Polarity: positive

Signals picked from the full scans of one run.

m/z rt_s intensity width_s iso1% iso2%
693.464 854 2.7e2 8 48 14
531.403 855 2.6e3 8 39 9
549.417 855 1.4e3 8 35 9
738.430 855 2.0e2 7 - -
385.195 855 2.0e2 9 48 -
1443.927 855 1.2e2 7 96 53
815.405 855 8.9e1 6 - -
764.392 855 8.6e1 7 - -
384.195 856 4.0e2 9 48 -
730.504 856 1.0e2 6 - -
271.195 856 2.4e2 8 - -
1193.742 856 1.1e2 7 61 -
383.197 856 9.1e1 6 37 -
813.401 857 1.7e2 8 51 -
767.393 857 1.4e2 9 52 -
765.391 857 9.4e1 8 - -
433.247 857 1.6e2 6 30 -
337.278 857 1.6e2 6 26 -
625.330 857 1.4e2 7 59 -
353.273 857 1.1e2 7 26 -
1249.661 857 8.4e1 4 65 59
561.336 857 8.2e1 4 74 -
599.415 858 4.4e2 5 - -
583.421 858 2.6e2 4 - -
263.241 858 2.0e2 5 20 -
355.289 858 1.3e2 5 28 -
581.399 858 1.3e2 4 - -
600.418 858 2.3e3 4 52 15
617.425 858 3.6e2 6 40 11
633.419 858 3.0e2 6 50 -
565.408 858 1.0e2 4 32 -
615.411 859 1.6e2 6 - -
672.433 859 1.2e2 6 51 -
616.416 859 2.1e2 6 - -
541.192 861 1.0e2 3 - -
466.272 864 2.5e2 7 - -
483.278 866 1.1e2 10 33 -
270.100 866 1.9e2 17 - -
1021.465 866 8.2e1 15 - -
465.263 867 9.9e2 19 29 -
965.545 867 1.7e2 13 50 -
447.252 867 9.5e2 19 28 -
311.262 867 3.2e2 17 - -
271.098 868 9.5e1 15 34 -
505.258 868 2.2e2 18 - -
537.196 868 9.1e1 16 51 -
539.196 869 2.5e2 20 34 49
763.466 872 1.3e2 7 39 -
541.196 877 8.8e1 4 - -
256.267 878 2.8e2 5 - -
139.990 878 7.8e1 9 - -
637.310 880 5.3e2 4 34 -
654.335 880 9.3e1 3 - -
731.440 881 2.9e2 6 43 12
529.394 881 2.7e2 6 40 12
726.485 881 2.0e2 7 44 -
383.189 882 7.7e1 6 - -
673.435 885 7.6e1 8 - -
313.278 889 3.0e2 25 - -
873.522 889 9.3e1 4 42 -
509.424 889 7.6e1 3 - -
541.212 892 8.3e1 8 - -
282.282 892 4.2e2 5 23 -
507.275 899 9.0e1 19 24 -
337.171 900 3.3e2 5 22 47
335.171 900 1.0e2 5 - -
533.426 905 1.4e2 7 - -
735.472 905 2.6e2 8 44 15
184.990 905 1.2e2 68 - -
713.490 905 1.1e2 8 49 -
186.980 908 7.7e1 6 - -
112.520 909 9.9e1 47 - -
100.510 910 2.2e2 46 - -
182.971 910 1.1e2 21 18 -
141.965 911 1.1e2 4 - -
140.998 911 9.0e1 24 - -
143.964 911 1.1e2 36 - -
112.017 912 4.5e2 53 - -
243.889 913 7.6e1 40 - -
111.017 914 8.2e2 63 - -
139.991 914 2.1e2 54 - -
591.265 914 1.7e2 4 34 -
113.018 915 9.1e1 50 - -
829.519 915 8.9e1 9 57 -
589.250 916 2.1e2 5 35 -
111.523 918 1.5e2 52 - -
182.968 918 8.6e1 4 - -
593.278 919 1.3e3 4 41 9
592.272 919 1.2e2 5 - -
799.547 922 1.0e2 10 - -
110.020 923 9.4e1 60 - -
141.987 923 8.7e1 7 - -
799.538 924 1.1e2 10 55 -
334.317 925 1.2e2 4 - -
182.970 926 9.9e1 3 - -
143.964 928 8.8e1 4 - -
182.974 929 1.0e2 7 - -
441.324 931 1.8e2 3 24 -
593.281 935 1.6e2 4 - -
141.964 936 1.3e2 22 - -
